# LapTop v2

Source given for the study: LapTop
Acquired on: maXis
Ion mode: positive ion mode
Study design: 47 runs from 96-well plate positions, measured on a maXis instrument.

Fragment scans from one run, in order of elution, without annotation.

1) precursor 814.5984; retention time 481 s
STRONG, above 30% of base peak	124.0504 / 167.1571 / 226.9490 / 252.2628 / 322.1212 / 443.3080 / 533.3835 / 543.3923 / 598.6947 / 606.0254 / 619.5032 / 653.2922 / 707.4604 / 715.4645 / 772.3281 / 774.8669 / 780.5234 / 786.5240 / 811.5408 / 811.6309 / 812.0929 / 812.5693

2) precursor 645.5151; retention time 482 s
MEDIUM, 5-30%	142.0631 / 284.2658 / 319.2253 / 391.2379 / 392.9864 / 393.1993 / 443.3326 / 505.2722
STRONG, above 30% of base peak	317.1715 / 335.2001 / 347.2179 / 363.2183 / 377.2330 / 391.2066 / 401.2823 / 401.8744 / 556.3937 / 577.3998 / 606.5205 / 629.4127 / 642.4763 / 643.4551

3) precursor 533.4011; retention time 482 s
STRONG, above 30% of base peak	70.0310 / 165.0735 / 234.1093 / 237.0332 / 245.7487 / 249.1099 / 250.1167 / 251.1284 / 275.1254 / 276.1351 / 277.9279 / 279.1563 / 283.2876 / 298.3537 / 333.1972 / 383.3563 / 464.3461 / 471.4436 / 502.1124 / 507.5590 / 531.3690 / 531.4148

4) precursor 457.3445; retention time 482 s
MEDIUM, 5-30%	111.0439 / 155.9392 / 161.1472 / 202.0992 / 203.1038 / 269.1337 / 295.2498 / 301.1942 / 312.0125 / 325.2090 / 371.2433 / 393.3018 / 397.3466 / 410.2816 / 417.3040 / 420.8538 / 454.3518 / 455.3230 / 455.3652
STRONG, above 30% of base peak	201.0893

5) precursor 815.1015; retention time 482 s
MEDIUM, 5-30%	215.1663 / 248.1049 / 270.9800 / 277.1361 / 316.7831 / 344.2313 / 438.1873 / 488.3103 / 491.3912 / 535.2986 / 593.3453 / 607.4136 / 655.4650 / 811.4942 / 813.2195
STRONG, above 30% of base peak	533.3795 / 786.5489 / 811.5883 / 812.5306 / 812.5788 / 813.3466 / 813.5552

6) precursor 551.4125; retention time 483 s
MEDIUM, 5-30%	148.0868 / 168.0676 / 169.0757 / 201.0601 / 209.1162 / 241.1321 / 257.2432 / 267.3295 / 271.1369 / 307.1945 / 314.2786 / 450.3933 / 452.9121 / 480.9822 / 517.3414 / 532.0082 / 547.8897
STRONG, above 30% of base peak	239.1255 / 295.1507 / 313.2789 / 548.4022 / 549.4063

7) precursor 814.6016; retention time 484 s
STRONG, above 30% of base peak	226.9531 / 241.1414 / 270.9770 / 351.2364 / 406.0154 / 523.3655 / 533.3668 / 534.3902 / 535.4078 / 643.4447 / 687.4633 / 698.6403 / 709.9180 / 777.9767 / 785.5330 / 786.5424 / 810.5464 / 811.5218 / 811.5917 / 812.5396 / 812.5805 / 813.0533

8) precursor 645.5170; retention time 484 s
STRONG, above 30% of base peak	95.0887 / 104.0273 / 142.0490 / 179.1348 / 200.1559 / 313.2011 / 331.1172 / 333.2099 / 347.2180 / 391.2934 / 401.2295 / 446.2501 / 469.3672 / 470.3624 / 516.3513 / 537.3376 / 538.5645 / 554.8800 / 598.4817 / 609.9393 / 611.9413 / 643.4555

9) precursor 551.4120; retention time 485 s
MEDIUM, 5-30%	122.1047 / 128.9485 / 133.0636 / 153.1063 / 168.0642 / 184.1274 / 225.1239 / 240.1253 / 271.1502 / 278.1698 / 296.1561 / 307.1907 / 314.2871 / 365.1380 / 407.3182 / 532.2095 / 546.7401
STRONG, above 30% of base peak	239.1225 / 295.1505 / 313.2696 / 548.4027 / 549.4076

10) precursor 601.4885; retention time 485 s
MEDIUM, 5-30%	288.8607 / 405.1499 / 416.2402 / 582.4099
STRONG, above 30% of base peak	91.0677 / 129.9871 / 158.9760 / 226.9476 / 233.1152 / 345.2016 / 347.1813 / 363.2708 / 371.2470 / 402.7398 / 433.3303 / 474.2325 / 485.0112 / 509.3749 / 533.3859 / 537.3397 / 598.4353 / 599.4449

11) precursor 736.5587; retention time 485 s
STRONG, above 30% of base peak	141.0551 / 185.0423 / 226.9490 / 268.1416 / 305.1395 / 320.2529 / 427.3566 / 451.2723 / 455.3101 / 483.3038 / 485.2861 / 599.4252 / 601.4452 / 641.4330 / 664.5201 / 706.9744 / 725.7946 / 732.4966 / 733.5341 / 734.5237 / 734.9585 / 734.9979

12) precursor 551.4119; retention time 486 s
MEDIUM, 5-30%	124.1236 / 237.1678 / 254.7674 / 273.1710 / 281.1359 / 294.9524 / 297.1662 / 313.2744 / 388.7794
STRONG, above 30% of base peak	90.1117 / 125.0928 / 187.1293 / 239.1288 / 289.9771 / 295.1498 / 296.1523 / 307.1070 / 415.2762 / 483.3258 / 484.3435 / 548.4133 / 549.4194
